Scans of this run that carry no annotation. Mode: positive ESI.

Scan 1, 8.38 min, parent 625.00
84.960  115, 91.055  62
95.086  50, 105.070  47
110.035  52, 113.035  42
141.030  48, 151.113  48
201.047  117, 210.087  237
223.108  118, 279.094  127
300.290  90, 305.184  54
311.148  44, 327.168  835
328.171  153, 335.219  74
339.178  999, 340.182  153
347.126  56, 351.181  84
395.183  42, 397.184  74
399.159  55, 411.199  149
412.322  210, 413.324  56
423.199  169, 481.290  52
497.237  697, 497.289  146
498.241  151, 514.219  54
516.236  91, 621.417  51

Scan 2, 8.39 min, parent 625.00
84.960  141, 91.055  67
95.086  47, 105.071  49
113.035  49, 133.087  54
151.112  49, 201.046  124
207.066  56, 210.086  157
223.107  106, 265.109  45
279.094  139, 300.290  68
305.187  54, 327.168  803
328.172  136, 335.218  82
339.178  999, 340.181  168
347.127  55, 351.181  89
397.184  83, 399.161  64
411.200  161, 412.320  239
413.325  65, 423.200  218
473.269  47, 481.293  64
497.237  575, 497.288  144
498.241  133, 514.220  78
516.237  97, 621.418  73

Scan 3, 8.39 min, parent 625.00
84.960  142, 91.055  66
105.070  55, 149.024  62
201.047  153, 204.101  57
207.066  76, 210.087  142
223.108  86, 265.108  62
279.094  146, 293.153  71
327.168  545, 328.171  93
335.220  91, 339.178  999
340.182  170, 351.180  86
381.260  68, 397.182  59
399.160  113, 411.199  183
412.322  185, 413.324  60
423.200  200, 429.189  95
452.263  49, 461.307  63
481.290  56, 497.238  503
497.289  109, 498.239  100
514.220  75, 516.235  75
534.211  70, 621.417  93

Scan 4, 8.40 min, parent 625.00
84.960  141, 91.055  81
105.070  57, 133.086  59
149.024  79, 201.047  170
204.102  56, 207.066  120
210.087  168, 223.108  55
265.108  77, 279.094  165
293.151  93, 327.168  336
328.171  56, 335.219  81
339.178  999, 340.182  160
351.181  110, 381.261  98
399.158  213, 411.199  212
412.321  118, 423.200  224
429.189  254, 452.263  80
461.305  66, 497.237  507
497.289  65, 498.241  116
514.220  65, 516.236  62
534.211  123, 573.304  116
619.181  58, 621.418  105

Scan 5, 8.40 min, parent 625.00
84.960  161, 91.054  83
105.070  69, 133.086  57
149.024  113, 151.112  59
201.047  176, 207.067  157
210.087  212, 265.107  109
271.172  57, 279.094  183
293.151  113, 327.168  167
335.220  99, 337.163  57
339.178  999, 340.182  163
351.180  144, 381.261  136
399.158  337, 400.160  89
411.199  261, 412.322  66
423.200  218, 429.189  523
430.193  124, 452.263  120
461.304  88, 497.236  645
498.240  160, 534.211  163
573.303  196, 574.306  72
619.181  97, 621.418  152

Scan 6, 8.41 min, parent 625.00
84.960  181, 91.055  102
105.070  70, 110.034  74
133.087  73, 149.024  166
173.059  87, 201.046  169
207.066  234, 210.087  306
229.047  75, 265.107  142
279.094  205, 293.151  119
327.167  83, 335.218  111
337.163  79, 339.178  999
340.182  165, 351.180  194
381.260  156, 399.157  462
400.161  107, 411.199  258
413.124  69, 423.199  235
429.188  957, 430.191  207
452.262  138, 497.236  865
498.240  185, 534.209  180
573.302  307, 574.308  90
619.181  159, 621.417  180

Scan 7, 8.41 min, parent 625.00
84.960  143, 91.055  80
110.034  85, 149.024  169
173.060  98, 201.047  189
207.066  242, 210.087  312
229.048  76, 265.108  167
279.095  205, 293.152  94
335.219  102, 337.162  65
339.178  651, 340.183  103
351.180  188, 381.261  99
399.157  354, 400.163  83
411.200  176, 413.125  74
413.279  75, 423.200  172
425.288  63, 429.189  999
430.193  215, 452.263  84
497.236  845, 498.240  197
534.211  152, 573.304  301
574.305  82, 619.182  170
621.418  203, 622.424  61

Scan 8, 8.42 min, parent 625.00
84.960  142, 91.055  71
110.034  90, 149.024  174
173.060  96, 201.047  150
207.066  259, 210.087  378
265.109  156, 279.094  163
293.151  69, 309.131  74
311.147  80, 319.154  71
335.219  98, 337.163  68
339.178  472, 340.183  83
351.181  188, 381.261  71
399.157  252, 411.200  120
413.123  67, 413.279  73
423.200  167, 425.287  73
429.189  976, 430.192  206
497.236  999, 498.240  238
534.210  130, 573.304  226
574.306  68, 619.181  176
621.419  232, 622.423  72

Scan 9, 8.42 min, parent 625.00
84.960  112, 91.055  56
110.035  110, 123.043  73
149.024  127, 171.080  54
173.060  62, 201.047  113
207.066  185, 210.087  433
211.093  68, 213.127  63
229.048  55, 265.108  109
279.094  126, 291.159  59
309.132  81, 311.146  78
319.155  66, 335.219  74
339.179  266, 351.180  159
369.168  52, 399.158  112
411.200  80, 423.199  123
429.189  584, 430.192  127
497.236  999, 498.240  240
499.244  53, 534.211  83
573.303  117, 619.181  125
621.418  216, 622.421  63

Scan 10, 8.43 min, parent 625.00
84.960  83, 110.035  119
123.043  81, 149.024  89
171.081  52, 201.047  92
207.066  125, 210.087  474
211.093  70, 213.128  60
231.139  56, 265.108  73
279.094  93, 291.160  61
309.131  86, 311.148  97
319.154  75, 335.219  65
339.178  158, 351.181  143
369.168  62, 372.144  48
411.200  57, 423.200  105
429.189  282, 430.193  70
457.278  57, 497.236  999
497.292  45, 498.240  233
499.245  52, 534.212  49
573.305  49, 619.182  86
621.419  205, 622.421  59

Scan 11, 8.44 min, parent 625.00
84.960  72, 110.034  135
123.042  72, 130.029  41
149.024  69, 201.047  83
207.066  83, 210.087  484
211.091  62, 213.129  52
231.139  44, 259.133  36
263.164  40, 265.108  52
279.094  85, 291.159  57
309.132  97, 311.146  92
319.155  84, 335.220  51
339.179  110, 351.182  142
369.167  49, 411.200  54
423.199  91, 429.189  145
443.227  39, 457.278  49
497.236  999, 497.291  44
498.240  230, 499.243  46
513.212  45, 619.182  54
621.418  213, 622.421  62

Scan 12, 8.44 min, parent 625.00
84.960  59, 110.034  139
123.042  71, 130.029  35
149.024  56, 201.047  69
207.066  62, 210.087  514
211.091  68, 213.128  37
231.138  49, 259.133  38
265.108  42, 279.094  75
291.160  60, 309.131  90
311.147  96, 319.154  91
335.219  35, 339.180  96
351.181  139, 369.167  37
411.200  47, 423.200  89
429.189  95, 443.228  41
457.277  38, 458.298  54
497.236  999, 497.291  52
498.240  231, 499.243  42
513.212  42, 619.183  46
621.418  260, 622.422  78

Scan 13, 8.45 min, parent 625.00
84.960  68, 110.034  139
123.042  80, 149.023  50
201.047  77, 207.066  57
210.086  526, 211.092  73
231.139  55, 259.132  34
263.164  39, 265.108  41
279.094  84, 291.160  72
309.131  94, 311.147  103
319.154  89, 335.219  37
339.178  104, 343.133  41
351.181  145, 359.230  36
411.200  37, 423.200  142
429.189  125, 443.228  40
458.297  93, 497.236  999
497.291  57, 498.240  241
499.242  41, 513.208  34
617.329  86, 619.181  42
621.419  327, 622.421  103

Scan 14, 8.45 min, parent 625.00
84.960  76, 110.034  131
123.042  68, 149.024  61
201.047  88, 207.065  69
210.087  508, 211.091  63
231.138  47, 279.094  90
291.160  67, 309.131  86
311.147  101, 319.154  82
335.219  39, 339.179  140
343.134  52, 351.181  137
359.228  47, 423.199  342
424.203  73, 425.212  42
429.189  258, 430.192  54
443.228  42, 458.299  116
497.236  999, 497.291  53
498.239  211, 499.243  48
515.263  88, 617.330  135
618.333  48, 619.181  48
621.418  442, 622.421  140

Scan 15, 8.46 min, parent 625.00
84.960  88, 110.034  121
123.042  68, 149.023  62
201.047  106, 203.107  64
207.067  76, 210.087  437
211.091  56, 231.138  48
279.094  113, 291.161  61
309.131  87, 311.147  83
319.155  85, 335.218  47
339.178  185, 343.133  64
351.180  130, 359.229  50
423.199  999, 424.203  221
425.209  65, 429.189  449
430.191  102, 445.256  49
458.299  151, 497.236  870
498.239  206, 515.263  307
516.265  92, 617.329  199
618.333  72, 619.181  52
621.418  631, 622.422  201

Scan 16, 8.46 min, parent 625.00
84.960  35, 110.034  40
123.042  24, 149.024  24
173.060  24, 175.113  33
201.047  41, 203.107  69
207.066  29, 210.087  133
276.102  23, 277.144  24
279.094  42, 309.132  25
311.148  20, 325.322  23
339.178  75, 343.134  27
351.181  37, 359.228  21
423.199  999, 423.407  33
424.203  218, 425.207  45
429.189  206, 430.193  48
458.299  45, 497.236  228
498.239  57, 515.263  246
516.265  76, 617.329  69
618.334  23, 621.418  302
622.421  93, 623.423  20

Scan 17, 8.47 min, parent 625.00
84.960  19, 91.055  14
110.034  28, 119.086  15
123.042  18, 147.117  17
175.113  38, 201.047  20
203.107  81, 210.086  64
231.102  14, 235.133  16
263.129  24, 276.102  45
277.144  27, 279.094  20
325.323  14, 339.179  37
343.136  15, 351.179  15
423.200  999, 423.305  13
423.407  41, 424.203  244
425.207  48, 429.189  98
430.192  20, 458.300  14
497.236  87, 498.241  20
515.263  191, 516.266  58
617.329  31, 621.418  200
622.422  60, 623.425  14

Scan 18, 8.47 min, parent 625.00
84.960  12, 91.055  12
105.071  12, 110.034  29
115.055  15, 119.086  17
123.042  17, 147.117  22
157.101  14, 175.113  48
201.047  15, 203.107  102
204.110  14, 210.087  62
231.102  16, 235.133  19
249.149  13, 263.129  29
276.103  95, 277.105  16
277.144  34, 279.094  16
309.132  12, 339.179  19
423.200  999, 424.204  195
425.204  33, 429.190  51
439.175  15, 497.237  45
515.264  154, 516.266  44
617.330  14, 621.419  176
622.423  56, 623.424  12

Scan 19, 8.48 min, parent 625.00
110.034  23, 115.055  13
119.086  14, 123.042  12
147.117  16, 157.102  12
175.113  39, 203.107  86
204.110  13, 210.087  45
231.103  14, 235.134  16
249.149  11, 263.128  23
276.102  119, 277.105  19
277.144  26, 423.199  999
424.202  206, 425.207  36
429.190  15, 439.174  13
497.236  23, 515.263  71
516.266  21, 621.419  119
622.423  38

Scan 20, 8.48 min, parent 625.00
110.034  19, 115.055  12
119.086  12, 123.042  11
147.117  15, 175.112  37
203.107  80, 204.110  11
210.087  39, 231.102  12
235.133  14, 263.128  21
276.102  151, 277.105  24
277.124  12, 277.144  21
423.199  999, 424.203  209
425.208  44, 439.174  11
497.237  17, 515.263  37
516.264  11, 621.419  103
622.422  32

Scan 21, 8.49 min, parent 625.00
110.034  16, 115.055  11
119.086  11, 147.117  14
175.113  32, 203.107  70
210.087  33, 231.103  12
235.133  12, 263.128  18
276.102  169, 277.105  27
277.123  10, 277.144  19
423.199  999, 424.202  208
425.206  28, 497.236  12
515.263  19, 621.418  98
622.423  31

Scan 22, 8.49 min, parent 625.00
110.034  15, 115.055  11
119.086  10, 147.117  13
175.113  32, 203.107  66
204.111  10, 210.087  29
221.056  12, 231.103  12
235.133  13, 263.129  19
276.103  187, 277.106  32
277.124  10, 277.144  19
305.110  10, 311.128  16
423.199  999, 424.203  201
425.207  39, 497.236  11
515.264  10, 621.419  110
622.423  34

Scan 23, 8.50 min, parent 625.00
110.034  11, 115.055  12
119.086  11, 147.117  13
175.113  34, 201.047  11
203.107  69, 210.087  22
221.056  16, 231.102  12
235.133  14, 263.128  20
276.102  211, 277.105  36
277.144  20, 279.094  12
305.110  23, 311.127  32
423.199  999, 424.203  203
425.207  43, 599.263  17
621.418  134, 622.422  41

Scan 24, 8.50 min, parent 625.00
91.055  19, 105.070  21
110.034  18, 115.055  29
119.086  29, 142.076  20
147.117  34, 157.101  23
175.113  84, 201.047  34
203.107  169, 204.111  23
210.087  38, 221.055  34
231.103  29, 235.134  30
249.150  19, 263.129  46
276.103  430, 277.106  72
277.124  20, 277.144  43
279.095  35, 305.110  75
311.127  105, 335.124  21
413.194  26, 423.200  999
423.407  42, 424.203  240
425.209  64, 593.247  27
599.264  62, 621.419  355
622.422  113, 623.424  24

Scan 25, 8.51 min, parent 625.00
91.054  22, 105.070  23
110.034  19, 115.055  29
119.086  35, 136.922  20
142.077  23, 142.939  18
147.117  42, 157.101  30
175.113  108, 201.047  40
203.107  211, 204.110  28
210.087  40, 221.055  25
231.102  30, 235.133  32
249.149  22, 263.129  53
276.102  273, 277.106  47
277.144  48, 279.094  43
305.110  83, 311.127  116
413.194  27, 423.200  999
423.407  41, 424.203  245
425.210  69, 593.247  31
599.264  72, 621.418  375
622.422  115, 623.425  27

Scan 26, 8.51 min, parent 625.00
91.054  19, 105.070  24
110.034  20, 115.055  25
119.086  34, 136.922  14
141.070  19, 142.077  23
147.117  45, 157.101  30
175.113  111, 185.096  16
201.047  33, 203.107  216
204.110  29, 210.087  38
231.102  32, 235.134  31
249.149  21, 263.129  56
276.102  104, 277.104  16
277.144  50, 279.094  30
305.110  63, 309.170  14
311.127  84, 413.194  19
423.199  999, 424.202  167
425.213  37, 593.246  22
599.264  51, 621.418  291
622.423  93, 623.424  20

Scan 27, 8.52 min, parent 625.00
91.055  19, 105.070  22
110.034  22, 115.055  23
119.086  32, 131.085  15
141.070  18, 142.078  25
147.117  44, 157.101  32
175.113  107, 176.116  14
185.096  17, 201.046  21
203.107  211, 204.110  30
210.087  43, 231.102  30
235.133  29, 249.149  19
263.129  56, 276.103  33
277.144  51, 279.094  22
305.110  45, 309.169  14
311.127  60, 341.196  15
423.199  999, 424.202  196
425.212  63, 593.246  15
599.264  36, 621.419  231
622.422  72, 623.423  16

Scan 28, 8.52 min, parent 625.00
91.055  16, 105.070  19
110.035  22, 115.055  21
119.086  28, 123.042  13
129.070  11, 131.086  12
141.070  15, 142.078  22
147.117  37, 157.102  27
175.113  95, 176.116  12
185.097  15, 201.047  15
203.107  183, 204.111  27
210.087  43, 231.103  25
235.134  24, 249.149  18
263.129  47, 277.144  43
279.094  14, 305.110  32
309.170  12, 311.128  44
341.197  13, 423.199  999
424.202  211, 425.208  61
599.264  26, 621.419  178
622.423  54, 623.426  13

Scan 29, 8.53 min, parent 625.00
91.054  12, 105.070  14
110.034  19, 115.055  15
119.086  22, 123.042  11
131.085  10, 141.070  13
142.077  16, 147.117  28
157.101  20, 175.113  71
185.096  11, 201.047  10
203.107  139, 204.110  20
210.086  37, 231.102  20
235.134  20, 249.149  13
263.128  36, 277.144  34
305.110  23, 311.127  29
423.199  999, 424.203  197
425.208  54, 599.264  19
621.419  137, 622.423  42

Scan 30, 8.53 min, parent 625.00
105.070  12, 110.034  16
115.055  13, 119.086  18
123.042  10, 142.078  14
147.117  23, 157.101  16
175.113  60, 203.107  118
204.111  17, 210.087  34
231.102  17, 235.133  17
249.149  11, 263.129  33
277.144  31, 305.110  21
311.128  28, 423.199  999
424.203  192, 425.209  54
599.264  16, 621.419  124
622.423  40

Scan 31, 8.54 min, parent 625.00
110.034  16, 119.086  15
123.042  10, 142.077  10
147.117  19, 157.101  13
175.113  48, 203.107  97
204.110  13, 210.087  33
231.102  15, 235.133  14
249.149  10, 263.128  27
277.144  27, 305.110  23
311.127  32, 423.199  999
424.203  197, 425.209  53
547.345  11, 599.264  18
621.419  135, 622.422  41

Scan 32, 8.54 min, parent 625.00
59.050  12, 84.960  28
91.055  20, 105.070  17
110.034  34, 115.055  12
117.092  16, 119.086  19
123.042  16, 147.118  22
157.101  14, 175.114  60
201.048  16, 203.107  115
204.111  15, 210.087  46
231.103  18, 235.134  19
249.150  13, 263.129  38
277.145  37, 279.095  20
305.111  39, 311.128  58
341.198  13, 423.201  999
423.409  38, 424.204  223
425.213  95, 426.217  16
497.237  13, 547.346  20
599.266  26, 621.421  222
622.424  65, 623.426  13

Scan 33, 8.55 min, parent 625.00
84.960  18, 91.055  17
105.070  16, 110.034  24
115.056  16, 119.086  21
123.042  15, 136.922  14
142.939  14, 147.117  24
157.101  16, 175.114  54
201.047  30, 203.107  107
204.111  14, 210.087  48
231.102  17, 235.133  19
263.128  35, 277.144  36
279.095  28, 305.110  63
311.127  93, 423.200  999
423.408  40, 424.203  227
425.212  131, 426.217  23
469.313  16, 497.237  16
547.346  44, 593.248  17
599.265  48, 621.419  380
622.423  114, 623.424  27

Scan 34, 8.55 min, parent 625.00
84.960  32, 91.054  23
110.034  18, 117.091  25
119.086  25, 136.922  21
142.938  21, 147.117  20
175.113  42, 200.201  41
201.047  48, 203.107  88
210.087  43, 263.129  31
277.144  29, 279.094  55
305.110  94, 311.127  147
312.132  18, 413.193  21
423.199  999, 423.407  31
424.203  203, 425.213  201
426.218  43, 429.189  28
469.312  29, 539.248  24
547.345  88, 548.350  23
583.276  21, 593.247  26
599.264  75, 621.419  595
622.422  177, 623.424  42

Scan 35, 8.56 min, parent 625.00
84.960  63, 91.055  34
105.070  32, 117.092  33
119.086  32, 136.923  33
142.939  35, 175.113  41
200.202  170, 201.047  86
203.107  68, 210.087  55
263.129  29, 279.095  86
305.109  132, 311.127  237
321.245  30, 351.182  29
363.207  30, 413.194  65
423.199  999, 424.203  205
425.214  356, 426.217  70
429.190  89, 439.232  29
469.313  42, 509.238  29
539.247  57, 547.346  167
548.350  40, 583.274  63
599.265  104, 621.419  885
622.422  277, 623.424  64

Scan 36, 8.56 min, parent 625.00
84.960  53, 88.076  33
91.055  33, 105.070  28
110.034  30, 117.092  32
138.065  32, 175.113  40
200.202  290, 201.047  77
201.205  39, 203.107  65
210.086  59, 219.137  29
263.130  32, 279.094  79
305.110  105, 311.127  174
330.337  42, 363.207  32
413.194  98, 423.199  999
424.203  194, 425.214  359
426.217  70, 429.189  131
469.314  30, 509.237  69
539.249  66, 547.345  154
548.349  41, 583.274  98
599.264  75, 621.418  734
622.422  221, 623.423  47

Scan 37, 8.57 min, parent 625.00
84.960  33, 88.076  29
102.092  28, 105.071  22
110.035  27, 123.042  22
138.066  27, 175.114  37
200.202  245, 201.047  49
201.205  32, 203.107  69
210.087  57, 263.129  27
277.145  23, 279.094  46
305.110  50, 311.127  82
330.337  77, 413.194  66
423.199  999, 423.408  32
424.202  210, 425.213  251
426.217  52, 429.190  105
509.236  87, 539.247  34
547.345  95, 548.349  27
583.273  82, 584.279  22
599.265  31, 621.419  365
622.422  116, 623.423  25

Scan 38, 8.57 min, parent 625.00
84.960  19, 88.076  20
91.054  16, 102.092  17
105.070  16, 110.034  27
119.086  17, 123.042  20
138.065  19, 175.113  39
200.201  160, 201.047  27
201.205  22, 203.107  75
210.086  57, 235.133  15
263.128  24, 277.144  24
279.093  24, 305.110  21
311.127  36, 330.337  81
413.195  42, 423.199  999
423.407  39, 424.202  234
425.212  170, 426.216  31
429.188  61, 509.236  97
510.239  23, 547.345  61
583.273  61, 584.278  18
621.418  185, 622.421  57

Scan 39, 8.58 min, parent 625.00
84.960  16, 88.076  16
91.054  14, 105.070  16
110.034  36, 119.086  19
123.042  20, 138.065  15
147.117  18, 175.113  51
200.201  118, 201.047  22
201.205  16, 203.107  95
210.087  68, 211.092  14
231.102  14, 235.133  17
263.129  29, 277.144  28
279.094  22, 311.128  21
330.337  84, 331.341  16
413.194  26, 423.200  999
424.202  197, 425.213  139
426.216  27, 429.190  45
509.236  123, 510.239  30
547.345  48, 583.273  48
621.418  128, 622.422  39

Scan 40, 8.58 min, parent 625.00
84.960  12, 91.055  13
99.045  11, 105.070  12
110.034  28, 115.054  11
119.085  16, 123.042  17
147.117  17, 157.101  12
175.112  46, 200.201  59
201.047  14, 203.107  87
204.109  12, 210.086  59
231.104  15, 235.133  14
263.128  25, 277.144  25
279.094  14, 311.128  11
330.337  54, 331.341  11
413.195  11, 423.199  999
424.203  186, 425.212  96
426.215  20, 429.188  24
509.236  113, 510.239  27
547.346  33, 583.273  29
621.419  73, 622.422  22

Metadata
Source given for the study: cover crops
Material: root exudate
Setting: hydroponic
Method: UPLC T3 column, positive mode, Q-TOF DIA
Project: CoverCrop RootExudates LCMS/MS DIA
